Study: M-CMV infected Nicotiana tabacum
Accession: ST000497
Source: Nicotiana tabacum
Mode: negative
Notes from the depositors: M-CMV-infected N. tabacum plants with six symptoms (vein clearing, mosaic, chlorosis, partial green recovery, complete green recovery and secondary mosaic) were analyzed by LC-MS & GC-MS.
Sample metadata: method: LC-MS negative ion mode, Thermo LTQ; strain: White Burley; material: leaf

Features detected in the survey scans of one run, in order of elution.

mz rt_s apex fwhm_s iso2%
336.2 139 3.5e3 2 -
399.0 139 2.2e3 3 -
268.0 139 2.2e3 3 -
321.1 139 1.9e3 2 -
388.3 139 1.3e3 4 -
420.9 139 9.0e2 2 -
278.6 139 9.0e2 8 -
358.3 139 7.8e2 9 -
495.2 139 7.5e2 9 -
376.6 139 7.3e2 10 -
513.2 139 3.0e3 10 -
393.3 140 2.4e3 2 -
250.5 140 1.9e3 10 -
455.1 140 8.4e2 3 -
344.3 140 7.9e2 2 -
629.4 140 1.2e3 3 -
361.1 140 9.6e2 3 -
307.2 141 5.6e3 2 -
265.2 141 4.2e3 2 -
111.1 141 3.1e3 27 -
491.1 141 1.6e3 3 -
264.3 141 1.3e3 4 -
363.2 141 1.1e3 3 -
272.3 141 8.3e2 7 -
539.4 141 7.0e2 4 -
479.2 141 2.0e3 2 25
417.3 141 1.8e3 3 -
244.4 141 9.8e2 11 -
349.2 142 5.0e3 2 -
462.2 142 1.2e3 3 -
86.2 142 9.8e2 4 -
160.3 142 2.4e3 12 -
192.3 142 1.8e3 1 -
605.1 142 1.5e3 3 -
551.4 142 7.5e2 6 -
548.1 143 1.2e3 3 -
278.5 143 8.1e2 9 -
471.3 144 1.1e3 5 -
737.0 144 9.2e2 3 -
759.0 144 7.6e2 2 -
415.1 144 7.5e2 2 -
463.2 144 7.0e2 5 -
390.1 144 2.7e3 2 26
356.4 144 1.0e3 2 -
429.2 144 9.5e2 4 -
260.9 144 8.3e2 7 -
414.2 144 7.1e2 4 -
323.0 145 2.8e3 2 -
371.2 145 1.4e3 2 -
319.6 145 1.0e3 4 -
405.2 145 9.6e2 8 -
443.2 145 8.8e2 7 -
322.2 145 7.4e2 3 -
333.3 145 1.1e3 2 -
398.8 145 8.4e2 3 -
424.3 145 7.7e2 3 -
359.2 146 1.5e3 5 -
386.2 146 9.6e2 14 -
523.2 146 7.6e2 4 -
653.2 146 7.2e2 3 -
436.1 146 9.3e2 8 -
497.2 146 8.3e2 6 -
383.4 146 8.0e2 4 -
441.3 147 8.7e2 1 -
258.5 147 7.5e2 16 -
433.3 147 1.4e3 2 -
316.9 147 1.2e3 3 -
435.4 147 1.2e3 3 -
419.2 147 8.6e2 5 -
409.0 148 1.3e3 2 -
239.0 148 1.2e3 11 -
347.1 148 7.2e2 3 -
559.1 148 7.0e2 2 -
132.1 148 2.5e3 6 -
486.2 148 2.1e3 3 28
160.1 148 1.3e3 9 -
403.1 148 1.3e3 4 -
537.2 148 1.2e3 4 -
714.3 148 9.7e2 2 -
298.2 148 8.8e2 3 -
306.6 148 7.2e2 3 -
505.2 148 7.0e2 3 -
367.0 149 2.0e3 2 -
470.8 149 7.6e2 3 -
277.1 149 7.4e2 7 -
403.4 149 7.4e2 4 -
533.2 149 2.2e3 2 20
547.3 149 1.2e3 2 -
266.7 149 1.1e3 10 -
510.4 149 1.0e3 4 -
453.0 149 8.2e2 4 -
509.3 150 1.7e3 2 -
361.2 150 1.4e3 3 -
397.3 150 1.2e3 4 -
431.3 150 1.1e3 2 -
222.2 150 1.5e3 6 -
518.2 150 8.6e2 2 -
432.5 150 8.3e2 3 -
349.2 150 6.2e3 2 -
416.3 150 1.5e3 2 -
527.2 150 1.4e3 4 -
418.4 150 1.2e3 2 -
373.1 150 8.4e2 4 -
434.9 150 7.6e2 3 -
417.3 151 2.2e3 4 -
587.2 151 9.0e2 4 -
523.2 151 7.6e2 3 -
521.1 152 5.5e3 2 -
353.0 152 3.7e3 2 -
191.0 152 3.5e3 3 -
423.2 152 1.0e3 2 -
322.2 152 1.0e3 2 -
593.7 152 8.7e2 8 -
356.1 152 3.0e3 2 -
343.2 152 8.8e2 3 -
259.1 153 9.8e2 4 -
567.2 153 1.1e3 3 -
439.3 153 8.4e2 5 -
344.2 154 6.2e3 2 -
433.3 154 2.2e3 2 -
367.1 154 4.9e3 2 11
329.2 154 1.2e3 2 -
285.1 154 8.5e2 3 -
365.3 155 3.1e3 2 -
361.2 155 2.4e3 2 -
714.3 155 2.2e3 2 -
261.1 155 1.4e3 3 -
407.1 155 8.3e2 9 -
400.3 155 8.1e2 6 -
222.2 155 1.5e3 4 -
356.9 155 1.0e3 3 -
550.7 155 8.1e2 6 -
489.2 155 7.5e2 6 -
219.1 156 2.3e3 3 -
499.3 156 1.2e3 2 -
220.2 156 8.2e2 18 -
427.2 156 7.4e2 5 -
821.0 156 1.4e3 3 -
344.7 156 1.0e3 3 -
403.2 157 3.4e3 2 -
568.4 157 9.4e2 2 -
272.9 157 8.1e2 2 -
146.0 157 3.8e3 45 -
405.3 157 1.8e3 4 -
515.2 157 9.9e2 3 -
506.7 157 7.2e2 2 -
232.1 158 1.2e3 11 -
567.2 158 1.1e3 4 -
553.1 158 9.7e2 4 -
375.2 158 9.4e2 5 -
217.0 158 9.3e2 33 -
473.0 158 9.2e2 3 -
490.9 158 7.0e2 6 -
342.2 158 2.9e3 2 -
299.3 158 1.3e3 2 -
257.2 158 1.1e3 7 -
371.2 159 4.6e3 2 -
236.7 159 2.7e3 15 -
191.0 159 3.6e3 3 -
539.2 159 9.3e2 2 -
331.2 159 8.8e2 6 -
224.3 159 7.2e2 3 -
372.7 159 7.1e2 8 -
354.8 160 2.8e3 2 -
435.4 160 1.6e3 2 -
526.1 160 1.4e3 2 -
311.2 160 1.3e3 3 -
523.2 160 9.3e2 3 -
463.2 160 7.4e2 6 -
306.7 160 7.1e2 5 -
258.2 160 9.8e2 6 -
317.8 161 1.0e3 6 -
518.3 161 9.7e2 7 -
467.3 161 5.1e3 2 -
365.1 161 4.6e3 2 -
341.1 161 2.3e3 2 -
228.9 161 2.2e3 4 -
335.2 161 9.8e2 3 -
431.2 162 2.2e3 2 -
418.6 162 1.1e3 3 -
324.3 162 8.5e2 3 -
385.1 162 7.3e2 3 -
332.2 162 7.3e2 2 -
661.3 162 7.2e2 4 -
699.0 162 7.1e2 2 -
275.1 162 3.9e3 2 -
407.2 162 1.5e3 2 -
465.3 162 1.5e3 2 -
809.2 162 8.8e2 2 -
278.6 162 8.2e2 6 -
483.2 162 7.0e2 12 -
235.1 163 3.9e3 2 -
517.1 163 1.7e3 3 -
682.8 163 1.3e3 2 -
305.2 163 1.1e3 2 -
434.3 163 8.6e2 5 -
357.1 163 8.6e2 4 -
415.1 163 1.8e3 3 -
619.0 163 1.8e3 2 -
314.6 163 9.3e2 5 -
416.3 163 8.5e2 13 -
480.5 163 7.5e2 5 -
236.8 164 2.8e3 15 -
261.1 164 2.5e3 2 -
271.2 164 1.8e3 3 -
495.3 164 1.3e3 3 -
264.3 164 8.6e2 13 -
391.1 164 7.5e2 5 -
684.4 164 7.2e2 3 -
132.1 164 3.0e3 10 -
365.2 164 1.9e3 3 -
587.0 164 1.4e3 6 -
267.0 164 1.1e3 12 -
475.3 164 9.7e2 5 -
609.3 164 7.9e2 4 -
937.2 165 2.5e3 3 -
345.2 165 1.8e3 2 -
457.2 165 8.3e2 6 -
481.2 165 5.0e3 7 -
367.1 165 4.2e3 2 -
341.1 165 1.9e3 3 -
417.3 165 1.6e3 5 -
359.1 165 1.4e3 2 -
526.3 165 1.1e3 3 -
855.4 165 9.3e2 3 -
373.1 165 8.4e2 11 -
251.0 166 1.5e3 11 -
443.3 166 7.1e2 8 -
471.1 166 2.1e3 2 -
548.3 166 1.2e3 4 -
769.6 166 7.9e2 3 -
489.2 166 7.7e2 4 -
351.2 166 7.1e2 6 -
683.1 167 3.6e3 3 -
347.1 167 3.1e3 2 -
428.4 167 8.2e2 3 -
266.6 167 7.5e2 3 -
303.1 167 3.5e3 2 -
670.3 167 2.7e3 2 22
586.3 167 2.3e3 1 -
836.5 167 1.2e3 3 -
501.2 167 8.9e2 3 -
267.2 167 7.1e2 3 -
441.0 168 3.0e3 2 -
494.5 168 2.3e3 3 -
821.0 168 1.6e3 3 -
533.2 168 8.7e2 6 -
449.2 168 4.6e3 3 -
395.1 168 2.0e3 3 -
224.1 168 1.9e3 4 -
510.3 168 1.7e3 2 -
549.3 168 1.3e3 2 -
511.3 168 1.3e3 2 -
749.1 168 8.5e2 4 -
706.4 169 9.0e2 2 -
539.1 169 7.5e2 6 -
403.1 169 1.4e3 3 -
759.4 169 8.1e2 1 -
823.3 170 1.2e3 3 -
509.2 170 9.2e2 8 -
502.7 170 8.7e2 1 -
515.0 170 3.3e3 2 -
266.9 170 1.2e3 6 -
329.2 170 9.3e2 5 -
536.4 170 8.6e2 3 -
272.6 170 8.5e2 9 -
453.4 170 8.3e2 3 -
362.3 170 8.0e2 4 -
203.0 171 6.6e3 3 -
537.0 171 4.3e3 2 -
425.1 171 8.9e2 4 -
282.4 171 8.8e2 15 -
500.3 171 8.0e2 8 -
250.6 171 2.4e3 12 -
389.2 171 2.0e3 6 -
395.0 171 1.7e3 2 -
252.7 171 1.3e3 4 -
280.5 171 8.0e2 13 -
265.0 171 7.7e2 7 -
360.1 171 7.2e2 5 -
353.1 171 7.1e2 4 -
313.1 172 7.9e2 3 -
435.1 172 2.5e3 3 -
263.1 172 1.2e3 4 -
245.0 172 9.9e2 11 -
495.3 172 7.7e2 2 -
701.4 173 3.7e3 2 -
473.0 173 3.5e3 3 -
670.3 173 3.2e3 2 -
472.3 173 3.1e3 2 -
412.6 173 1.1e3 4 -
521.3 173 7.8e2 5 -
442.4 173 7.3e2 6 -
498.7 173 2.2e3 3 -
405.2 173 1.7e3 3 -
514.4 173 1.3e3 2 -
413.1 173 1.3e3 3 -
334.1 173 1.3e3 2 -
469.3 173 7.7e2 5 -
295.3 173 7.6e2 5 -
519.4 173 7.5e2 3 -
593.2 173 7.0e2 10 -
819.1 174 5.1e3 2 -
409.2 174 1.7e3 2 -
160.2 174 1.5e3 5 -
685.7 174 9.5e2 2 -
429.4 174 7.4e2 6 -
299.2 174 2.3e3 2 -
835.9 174 1.1e3 1 -
793.4 174 9.4e2 2 -
466.4 174 8.8e2 2 -
410.3 174 7.8e2 1 -
247.1 174 1.5e3 4 -
894.5 174 1.2e3 2 -
431.3 174 1.1e3 4 -
859.2 174 7.3e2 4 -
250.3 175 1.3e3 6 -
300.2 175 1.2e3 4 -
296.0 175 1.0e3 1 -
446.3 175 7.7e2 2 -
379.3 175 3.7e3 2 11
342.9 175 2.4e3 4 -
578.3 175 2.4e3 3 -
462.5 175 1.4e3 6 -
644.2 175 9.0e2 3 -
451.3 175 8.9e2 6 -
415.3 175 8.7e2 3 -
580.1 175 8.6e2 4 -
436.4 175 8.2e2 9 -
403.2 176 3.0e3 3 -
86.2 176 2.2e3 4 -
857.3 176 1.6e3 5 -
285.0 176 1.2e3 2 -
440.2 176 1.2e3 3 -
493.3 176 1.2e3 2 -
503.7 176 9.3e2 3 -
571.3 176 8.0e2 8 -
234.0 176 6.3e3 2 -
261.7 176 6.2e3 2 -
636.2 176 6.0e3 2 -
600.2 176 5.6e3 2 -
106.5 176 5.0e3 3 -
622.3 176 4.9e3 2 26
821.1 176 4.3e3 2 -
260.9 176 3.8e3 2 -
437.2 176 3.4e3 2 -
132.2 176 3.3e3 24 -
245.9 176 3.3e3 2 -
823.0 176 2.9e3 2 -
602.3 176 2.6e3 2 -
378.2 176 2.1e3 3 -
439.2 176 1.8e3 3 -
258.0 176 1.7e3 2 -
856.2 176 1.7e3 4 -
535.3 176 1.6e3 2 -
498.7 176 1.5e3 2 -
839.1 176 1.4e3 3 -
441.2 176 1.1e3 3 -
238.1 176 9.6e2 3 -
496.7 176 9.5e2 2 -
455.1 176 9.3e2 2 -
307.2 176 9.1e2 6 -
997.6 176 8.0e2 2 -
611.6 176 7.5e2 5 -
293.2 177 4.4e3 2 -
284.2 177 3.6e3 3 -
236.0 177 3.6e3 2 -
638.2 177 2.9e3 2 -
259.1 177 2.5e3 2 -
385.2 177 2.5e3 3 -
363.2 177 2.2e3 2 -
841.1 177 2.0e3 2 -
451.0 177 1.9e3 5 -
693.5 177 1.8e3 2 -
491.1 177 1.8e3 2 -
640.0 177 1.5e3 3 -
734.0 177 1.3e3 3 -
315.0 177 1.2e3 7 -
272.1 177 1.0e3 3 -
864.4 177 9.8e2 6 -
845.2 177 7.6e2 3 -
322.3 177 2.1e3 1 -
453.1 177 2.1e3 3 -
357.2 177 1.9e3 4 -
471.0 177 1.8e3 2 -
373.3 177 1.6e3 4 -
216.1 177 1.2e3 2 -
887.4 177 1.2e3 3 -
312.8 177 1.1e3 3 -
359.4 177 1.0e3 5 -
556.3 177 9.8e2 2 -
709.7 177 9.5e2 6 -
433.3 177 8.9e2 3 -
632.2 177 7.3e2 3 -
468.2 178 2.2e3 4 -
347.2 178 1.5e3 3 -
343.3 178 9.4e2 4 -
667.3 178 8.7e2 3 -
513.2 178 7.1e2 15 -
350.8 178 4.8e3 2 -
